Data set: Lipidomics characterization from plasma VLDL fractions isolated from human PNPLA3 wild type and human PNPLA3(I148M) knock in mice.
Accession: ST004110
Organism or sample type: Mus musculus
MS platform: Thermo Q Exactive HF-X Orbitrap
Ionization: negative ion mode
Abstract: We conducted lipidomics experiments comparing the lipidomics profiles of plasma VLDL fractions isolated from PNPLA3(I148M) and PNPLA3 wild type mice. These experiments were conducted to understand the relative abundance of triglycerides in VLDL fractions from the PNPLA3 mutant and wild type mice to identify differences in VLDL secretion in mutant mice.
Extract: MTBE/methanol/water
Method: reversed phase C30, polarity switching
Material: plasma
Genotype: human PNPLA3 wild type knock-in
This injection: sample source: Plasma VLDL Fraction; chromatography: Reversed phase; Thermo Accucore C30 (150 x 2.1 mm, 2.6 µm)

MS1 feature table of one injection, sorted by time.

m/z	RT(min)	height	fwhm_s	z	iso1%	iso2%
304.9143	3.57	5.8e4	7	-	-	-
249.9639	3.57	5.5e4	6	-	-	-
588.8356	3.60	5.2e4	17	-	-	-
728.4361	3.61	1.2e5	9	-	-	-
556.8710	3.63	7.3e4	18	-	-	-
348.8572	3.66	6.6e4	20	-	-	-
316.9609	3.66	5.3e4	23	-	-	-
350.2706	3.69	1.6e5	11	-	-	-
242.1765	3.69	6.4e4	26	-	-	-
331.9727	3.71	7.6e4	19	-	-	-
339.9044	3.72	1.5e5	139	-	-	-
248.7300	3.72	6.4e4	11	-	-	-
576.8826	3.72	5.1e4	12	-	-	-
586.8378	3.74	6.5e4	39	-	-	-
294.9538	3.75	5.7e4	6	-	-	-
262.9895	3.77	5.7e4	16	-	-	-
506.8720	3.78	6.8e4	58	-	-	-
634.8802	3.78	5.8e4	15	-	-	-
534.8667	3.78	5.3e4	10	-	-	-
249.2141	3.81	5.9e4	16	-	-	-
245.9889	3.81	4.8e4	12	-	-	-
224.8033	3.82	5.7e4	14	-	-	-
392.8197	3.84	6.8e4	73	-	-	-
554.9385	3.84	4.8e4	9	-	-	-
247.7950	3.85	7.4e4	17	-	-	-
380.9309	3.85	6.4e4	11	-	-	-
251.0918	3.88	5.8e4	11	-	-	-
658.8200	3.88	5.8e4	12	-	-	-
638.8125	3.90	7.0e4	9	-	-	-
312.9200	3.90	5.9e4	28	-	-	-
248.9325	3.91	9.2e4	5	-	-	-
248.8276	3.91	7.7e4	7	-	-	-
540.9237	3.91	6.5e4	41	-	-	-
504.8764	3.91	6.0e4	17	-	-	-
247.1054	3.93	6.3e4	87	-	-	-
590.8977	3.93	6.0e4	16	-	-	-
316.0962	3.93	5.2e4	23	-	-	-
505.9034	3.93	4.9e4	20	-	-	-
249.1180	3.94	7.6e4	26	-	-	-
378.9329	3.97	1.2e5	135	-	-	-
285.9091	3.97	8.7e4	10	-	-	-
227.9066	3.97	6.5e4	12	-	-	-
349.8732	3.99	7.4e4	22	-	-	-
472.9107	4.02	5.3e4	8	-	-	-
239.0670	4.03	6.4e4	15	-	-	-
602.8536	4.03	6.2e4	31	-	-	-
312.9202	4.05	5.3e4	9	-	-	-
242.1764	4.05	5.3e4	4	-	-	-
460.8917	4.05	5.1e4	37	-	-	-
348.8825	4.05	5.0e4	9	-	-	-
224.9415	4.06	1.0e5	12	-	-	-
588.8353	4.06	6.8e4	37	-	-	-
272.0507	4.06	6.5e4	10	-	-	-
248.8307	4.08	7.6e4	9	-	-	-
285.9091	4.08	4.9e4	6	-	-	-
584.8402	4.09	5.8e4	13	-	-	-
229.0080	4.11	6.0e4	18	-	-	-
514.8937	4.11	5.2e4	11	-	-	-
572.8217	4.12	5.1e4	12	-	-	-
249.2196	4.15	5.3e4	8	-	-	-
248.8276	4.17	8.1e4	9	-	-	-
244.0555	4.17	8.0e4	31	-	-	-
304.9143	4.17	6.1e4	16	-	-	-
248.7305	4.18	1.0e5	16	-	-	-
494.8526	4.18	7.8e4	10	-	-	-
294.9538	4.21	5.7e4	12	-	-	-
658.8204	4.21	5.2e4	8	-	-	-
334.0266	4.23	5.7e4	10	-	-	-
247.7954	4.24	7.4e4	20	-	-	-
634.8806	4.26	5.8e4	19	-	-	-
346.9972	4.27	8.4e4	70	-	-	-
347.8757	4.29	7.6e4	47	-	-	-
490.8585	4.29	5.2e4	13	-	-	-
576.8824	4.30	9.9e4	34	-	-	-
221.8006	4.30	5.1e4	13	-	-	-
235.9193	4.32	6.4e4	22	-	-	-
301.5259	4.32	6.1e4	27	-	-	-
249.9633	4.32	5.1e4	9	-	-	-
338.2705	4.33	1.4e5	7	-	-	-
224.9409	4.33	1.1e5	13	-	-	-
534.9313	4.35	7.7e4	16	-	-	-
249.0144	4.36	7.6e4	9	-	-	-
226.9655	4.36	7.0e4	18	-	-	-
371.1188	4.36	6.1e4	33	-	-	-
316.9610	4.38	6.0e4	14	-	-	-
356.8882	4.38	5.4e4	32	-	-	-
304.9142	4.42	5.3e4	5	-	-	-
230.9559	4.44	7.5e4	33	-	-	-
224.9380	4.48	1.1e5	20	-	-	-
460.8918	4.48	5.8e4	38	-	-	-
230.0414	4.48	5.1e4	10	-	-	-
602.8533	4.51	6.5e4	30	-	-	-
249.9640	4.51	5.6e4	10	-	-	-
494.8528	4.53	5.9e4	31	-	-	-
242.1765	4.54	5.7e4	8	-	-	-
272.0509	4.54	5.1e4	20	-	-	-
250.1599	4.56	7.5e4	81	-	-	-
470.9130	4.56	5.3e4	8	-	-	-
245.9889	4.56	4.9e4	8	-	-	-
248.7307	4.57	9.1e4	15	-	-	-
326.2702	4.57	8.5e4	11	-	-	-
540.9237	4.57	6.3e4	35	-	-	-
634.8805	4.60	7.9e4	32	-	-	-
522.9099	4.60	7.2e4	42	-	-	-
349.8732	4.60	7.0e4	15	-	-	-
490.8585	4.60	5.2e4	8	-	-	-
229.0505	4.63	6.5e4	22	-	-	-
224.9354	4.63	6.5e4	6	-	-	-
514.8936	4.66	5.8e4	13	-	-	-
230.0415	4.68	4.9e4	8	-	-	-
229.0081	4.69	5.7e4	22	-	-	-
285.9091	4.71	5.1e4	12	-	-	-
224.9399	4.73	1.2e5	18	-	-	-
249.1170	4.75	7.6e4	20	-	-	-
658.8201	4.76	7.1e4	34	-	-	-
508.8682	4.76	5.2e4	9	-	-	-
616.8697	4.78	9.7e4	61	-	-	-
248.7297	4.78	8.1e4	9	-	-	-
480.9607	4.78	6.3e4	31	-	-	-
621.8683	4.78	5.4e4	8	-	-	-
249.2140	4.79	6.1e4	5	-	-	-
508.8929	4.82	8.5e4	65	-	-	-
576.8825	4.82	6.7e4	36	-	-	-
573.8909	4.82	5.3e4	17	-	-	-
548.8826	4.84	6.8e4	32	-	-	-
492.8558	4.87	7.9e4	98	-	-	-
224.9360	4.88	1.3e5	21	-	-	-
225.9082	4.88	9.8e4	9	-	-	-
226.9656	4.88	7.3e4	35	-	-	-
357.9047	4.88	6.4e4	23	-	-	-
236.9301	4.90	1.9e5	5	-	-	-
212.8817	4.90	1.8e5	5	-	-	-
392.8199	4.90	1.3e5	17	-	-	-
362.8760	4.90	1.2e5	4	-	-	-
247.1051	4.90	1.2e5	4	-	-	-
250.9807	4.90	1.0e5	6	-	-	-
208.0725	4.90	8.0e4	104	-	-	-
227.9070	4.90	6.7e4	10	-	-	-
304.9144	4.90	6.6e4	8	-	-	-
201.0987	4.90	5.5e4	12	-	-	-
371.8760	4.91	7.2e4	28	-	-	-
602.8540	4.96	9.6e4	12	-	-	-
456.8979	4.96	7.8e4	100	-	-	-
598.9220	4.96	5.7e4	14	-	-	-
490.8586	4.97	6.2e4	20	-	-	-
219.0984	4.99	6.6e4	41	-	-	-
242.1766	5.00	5.3e4	9	-	-	-
569.8679	5.00	5.3e4	10	-	-	-
548.8825	5.02	4.8e4	17	-	-	-
584.8405	5.03	6.3e4	9	-	-	-
244.1139	5.05	5.3e4	15	-	-	-
346.9973	5.05	5.2e4	15	-	-	-
230.0415	5.05	5.2e4	17	-	-	-
249.2140	5.05	5.1e4	5	-	-	-
621.8668	5.06	5.8e4	15	-	-	-
371.1190	5.06	5.1e4	18	-	-	-
357.9044	5.08	6.1e4	4	-	-	-
223.7974	5.08	5.0e4	9	-	-	-
249.0086	5.09	1.9e5	6	-	-	-
506.8719	5.09	6.8e4	59	-	-	-
301.5257	5.09	5.2e4	25	-	-	-
588.8353	5.11	7.4e4	31	-	-	-
362.8759	5.11	6.8e4	23	-	-	-
229.0079	5.11	5.2e4	13	-	-	-
472.9108	5.12	6.3e4	10	-	-	-
348.8585	5.14	2.2e5	6	-	-	-
212.9106	5.14	7.9e4	10	-	-	-
212.9648	5.14	7.3e4	73	-	-	-
414.9850	5.14	6.8e4	17	-	-	-
346.9972	5.14	6.5e4	21	-	-	-
250.9804	5.14	6.4e4	14	-	-	-
230.9559	5.14	6.2e4	9	-	-	-
446.9063	5.15	9.6e4	85	-	-	-
668.8421	5.15	5.8e4	24	-	-	-
844.9485	5.17	8.8e4	40	-	-	-
452.9233	5.17	7.3e4	28	-	-	-
304.9144	5.18	7.5e4	15	-	-	-
357.9045	5.18	7.2e4	31	-	-	-
494.8529	5.18	5.9e4	12	-	-	-
590.8978	5.20	8.3e4	37	-	-	-
316.9608	5.20	4.9e4	13	-	-	-
556.8715	5.21	9.2e4	7	-	-	-
224.9373	5.24	1.1e5	15	-	-	-
249.1166	5.24	7.0e4	10	-	-	-
294.9540	5.25	6.8e4	6	-	-	-
230.9561	5.27	6.5e4	9	-	-	-
540.9235	5.28	6.8e4	49	-	-	-
584.8405	5.30	7.0e4	5	-	-	-
262.9896	5.30	5.7e4	9	-	-	-
229.0505	5.31	7.2e4	20	-	-	-
610.8424	5.33	8.3e4	102	-	-	-
582.8820	5.34	5.3e4	10	-	-	-
632.8832	5.36	7.8e4	12	-	-	-
383.0798	5.37	5.1e4	6	-	-	-
248.7297	5.39	8.3e4	27	-	-	-
249.2140	5.40	7.8e4	14	-	-	-
226.9656	5.40	6.6e4	23	-	-	-
242.1765	5.42	7.0e4	38	-	-	-
304.9143	5.42	6.2e4	11	-	-	-
480.9607	5.42	5.8e4	32	-	-	-
346.8599	5.43	6.8e4	39	-	-	-
331.9732	5.45	7.8e4	10	-	-	-
346.8836	5.48	7.8e4	10	-	-	-
222.8975	5.48	6.5e4	12	-	-	-
621.8680	5.48	6.0e4	12	-	-	-
376.0678	5.49	5.6e4	9	-	-	-
236.9294	5.51	1.1e5	5	-	-	-
285.9093	5.51	6.5e4	22	-	-	-
486.9519	5.52	8.8e4	82	-	-	-
250.1601	5.52	8.0e4	34	-	-	-
229.0505	5.52	6.8e4	8	-	-	-
584.8406	5.52	5.9e4	9	-	-	-
534.8664	5.52	4.9e4	5	-	-	-
248.9494	5.54	1.9e5	20	-	-	-
257.9395	5.55	7.9e4	27	-	-	-
508.8932	5.57	6.4e4	31	-	-	-
235.9195	5.58	6.2e4	6	-	-	-
247.7951	5.60	5.8e4	33	-	-	-
634.8807	5.61	9.3e4	43	-	-	-
212.9788	5.61	6.7e4	28	-	-	-
224.9379	5.63	1.2e5	28	-	-	-
369.8784	5.63	1.2e5	20	-	-	-
362.8758	5.63	5.5e4	8	-	-	-
316.9612	5.63	5.4e4	6	-	-	-
224.9341	5.66	9.9e4	6	-	-	-
522.9102	5.68	8.1e4	34	-	-	-
212.9108	5.68	6.4e4	18	-	-	-
636.8776	5.68	5.3e4	14	-	-	-
552.9423	5.73	9.8e4	78	-	-	-
602.8533	5.73	6.9e4	50	-	-	-
548.8826	5.74	7.4e4	37	-	-	-
460.8917	5.74	6.0e4	9	-	-	-
316.0962	5.76	6.8e4	10	-	-	-
348.8574	5.77	5.6e4	8	-	-	-
506.8721	5.79	6.0e4	29	-	-	-
250.9804	5.79	5.9e4	28	-	-	-
229.0081	5.79	5.4e4	20	-	-	-
244.0554	5.82	7.6e4	11	-	-	-
362.8763	5.82	5.3e4	9	-	-	-
632.8821	5.82	5.3e4	10	-	-	-
236.9297	5.83	8.4e4	23	-	-	-
247.7948	5.83	6.5e4	10	-	-	-
301.5247	5.83	5.9e4	21	-	-	-
243.0606	5.83	5.4e4	10	-	-	-
312.9196	5.83	5.3e4	10	-	-	-
540.9238	5.85	6.7e4	12	-	-	-
357.9044	5.86	6.3e4	8	-	-	-
508.8693	5.86	6.0e4	8	-	-	-
262.9896	5.88	8.4e4	28	-	-	-
590.8977	5.89	7.3e4	17	-	-	-
224.9333	5.91	1.0e5	15	-	-	-
219.0984	5.91	6.8e4	52	-	-	-
638.8131	5.92	8.0e4	14	-	-	-
316.0964	5.94	6.5e4	12	-	-	-
636.8766	5.94	6.3e4	10	-	-	-
584.8408	5.94	6.1e4	8	-	-	-
249.0016	5.97	2.1e5	6	-	-	-
285.9092	5.97	4.9e4	12	-	-	-
514.8938	5.98	7.9e4	38	-	-	-
452.9232	5.98	7.0e4	5	-	-	-
230.0415	5.98	5.4e4	7	-	-	-
244.0553	6.00	7.8e4	18	-	-	-
346.9973	6.00	7.0e4	26	-	-	-
225.9081	6.06	4.8e4	4	-	-	-
642.8072	6.07	8.8e4	8	-	-	-
242.1764	6.09	6.6e4	18	-	-	-
584.8399	6.09	5.9e4	8	-	-	-
494.8530	6.09	5.5e4	13	-	-	-
542.8527	6.10	8.1e4	89	-	-	-
552.9423	6.10	7.4e4	8	-	-	-
494.8717	6.12	5.1e4	9	-	-	-
353.9546	6.12	5.0e4	5	-	-	-
224.9366	6.13	1.2e5	16	-	-	-
247.7952	6.13	5.7e4	11	-	-	-
362.9416	6.13	4.9e4	11	-	-	-
376.0675	6.15	6.3e4	8	-	-	-
226.9655	6.16	8.1e4	27	-	-	-
304.9144	6.16	6.5e4	20	-	-	-
504.8764	6.16	6.1e4	35	-	-	-
540.9234	6.19	6.0e4	11	-	-	-
250.1598	6.22	6.3e4	12	-	-	-
668.8416	6.23	6.4e4	30	-	-	-
316.0962	6.25	7.7e4	5	-	-	-
522.9101	6.28	7.2e4	12	-	-	-
250.9806	6.28	6.3e4	9	-	-	-
452.9230	6.28	5.5e4	7	-	-	-
248.8274	6.29	9.9e4	38	-	-	-
285.9091	6.29	5.1e4	7	-	-	-
210.8838	6.31	1.8e5	4	-	-	-
212.8818	6.31	1.6e5	4	-	-	-
229.0082	6.31	5.4e4	22	-	-	-
346.8600	6.32	6.7e4	22	-	-	-
224.9343	6.35	1.1e5	22	-	-	-
262.9895	6.35	9.0e4	24	-	-	-
383.0797	6.37	5.7e4	10	-	-	-
460.8918	6.38	6.7e4	15	-	-	-
248.7300	6.40	1.1e5	22	-	-	-
249.2141	6.40	9.1e4	25	-	-	-
301.5253	6.44	5.3e4	20	-	-	-
248.8311	6.46	1.0e5	11	-	-	-
242.1765	6.46	9.1e4	42	-	-	-
576.8123	6.47	5.4e4	4	-	-	-
548.8826	6.49	7.6e4	28	-	-	-
249.9640	6.49	7.5e4	6	-	-	-
470.9391	6.53	1.9e5	89	-	-	-
634.8808	6.53	1.3e5	33	-	-	-
250.1599	6.53	8.7e4	27	-	-	-
256.9555	6.53	7.1e4	8	-	-	-
353.9547	6.53	6.1e4	7	-	-	-
692.7802	6.53	6.0e4	12	-	-	-
624.8589	6.54	1.6e5	22	-	-	-
658.8200	6.54	1.3e5	7	-	-	-
500.9065	6.54	1.2e5	38	-	-	-
534.9316	6.54	1.2e5	76	-	-	-
600.9187	6.54	7.8e4	8	-	-	-
243.0605	6.54	6.0e4	39	-	-	-
294.9539	6.54	5.3e4	16	-	-	-
550.9453	6.56	1.5e5	73	-	-	-
572.8218	6.57	7.7e4	23	-	-	-
666.8443	6.57	7.5e4	10	-	-	-
607.8518	6.57	6.8e4	8	-	-	-
470.9125	6.57	6.8e4	6	-	-	-
248.9493	6.59	2.1e5	61	-	-	-
492.8561	6.59	1.3e5	12	-	-	-
480.9606	6.59	8.4e4	101	-	-	-
247.7949	6.59	7.8e4	27	-	-	-
534.8667	6.60	7.3e4	23	-	-	-
623.8654	6.63	6.4e4	11	-	-	-
359.1082	6.63	5.6e4	11	-	-	-
568.8928	6.65	1.7e5	74	-	-	-
249.1169	6.65	1.0e5	52	-	-	-
490.8587	6.65	8.5e4	60	-	-	-
573.8906	6.65	8.1e4	18	-	-	-
571.8935	6.65	7.4e4	11	-	-	-
602.9157	6.65	5.5e4	6	-	-	-
458.8948	6.66	1.2e5	62	-	-	-
224.9308	6.66	1.2e5	29	-	-	-
522.9102	6.66	8.8e4	38	-	-	-
644.8042	6.66	8.8e4	17	-	-	-
249.2145	6.66	6.0e4	4	-	-	-
619.8706	6.66	5.9e4	27	-	-	-
354.3019	6.68	1.0e5	5	-	-	-
508.8693	6.68	7.1e4	35	-	-	-
532.9311	6.68	6.8e4	6	-	-	-
249.0233	6.69	1.6e5	147	-	-	-
484.9550	6.69	1.6e5	79	-	-	-
224.9345	6.69	1.4e5	14	-	-	-
248.8284	6.69	1.0e5	13	-	-	-
325.1844	6.69	9.8e4	60	-	-	-
582.9092	6.71	1.5e5	75	-	-	-
586.8379	6.71	1.4e5	19	-	-	-
690.7836	6.71	9.3e4	38	-	-	-
311.1691	6.72	1.1e5	38	-	-	-
212.9649	6.72	6.5e4	60	-	-	-
548.8827	6.72	6.1e4	7	-	-	-
330.1118	6.72	5.9e4	8	-	-	-
756.9443	6.72	5.8e4	11	-	-	-
570.8256	6.72	5.2e4	14	-	-	-
844.9482	6.74	1.2e5	18	-	-	-
227.0280	6.74	6.0e4	13	-	-	-
763.6051	6.75	5.7e4	6	-	-	-
219.0984	6.77	7.4e4	8	-	-	-
256.9554	6.77	7.2e4	8	-	-	-
566.8921	6.77	6.4e4	7	-	-	-
504.8783	6.77	5.9e4	49	-	-	-
248.9493	6.78	2.1e5	17	-	-	-
460.8920	6.78	9.0e4	43	-	-	-
376.0676	6.78	6.7e4	9	-	-	-
353.9547	6.80	5.9e4	11	-	-	-
550.8802	6.81	2.1e5	39	-	-	-
542.8538	6.81	1.0e5	49	-	-	-
540.9236	6.81	9.6e4	31	-	-	-
372.1139	6.81	7.4e4	18	-	-	-
301.5250	6.81	6.4e4	7	-	-	-
486.9523	6.82	1.0e5	35	-	-	-
456.8979	6.82	9.4e4	61	-	-	-
584.8409	6.82	9.3e4	31	-	-	-
670.8383	6.82	9.1e4	56	-	-	-
384.9488	6.82	7.0e4	6	-	-	-
362.9412	6.82	6.9e4	24	-	-	-
482.9577	6.84	1.6e5	73	-	-	-
247.7948	6.84	7.8e4	62	-	-	-
470.9131	6.84	7.6e4	11	-	-	-
494.8534	6.84	5.1e4	7	-	-	-
506.8969	6.85	2.1e5	74	-	-	-
272.0507	6.85	1.0e5	27	-	-	-
262.9895	6.85	9.4e4	45	-	-	-
534.8671	6.85	7.3e4	29	-	-	-
530.9339	6.85	6.1e4	8	-	-	-
590.8315	6.87	7.9e4	12	-	-	-
588.8353	6.88	1.1e5	96	-	-	-
571.8940	6.90	7.5e4	13	-	-	-
574.8183	6.90	5.9e4	12	-	-	-
536.9293	6.91	1.9e5	61	-	-	-
572.8219	6.91	8.3e4	29	-	-	-
600.9188	6.93	8.8e4	23	-	-	-
249.1171	6.94	9.7e4	18	-	-	-
585.9100	6.94	7.3e4	21	-	-	-
294.9540	6.94	6.8e4	12	-	-	-
287.0691	6.94	5.2e4	11	-	-	-
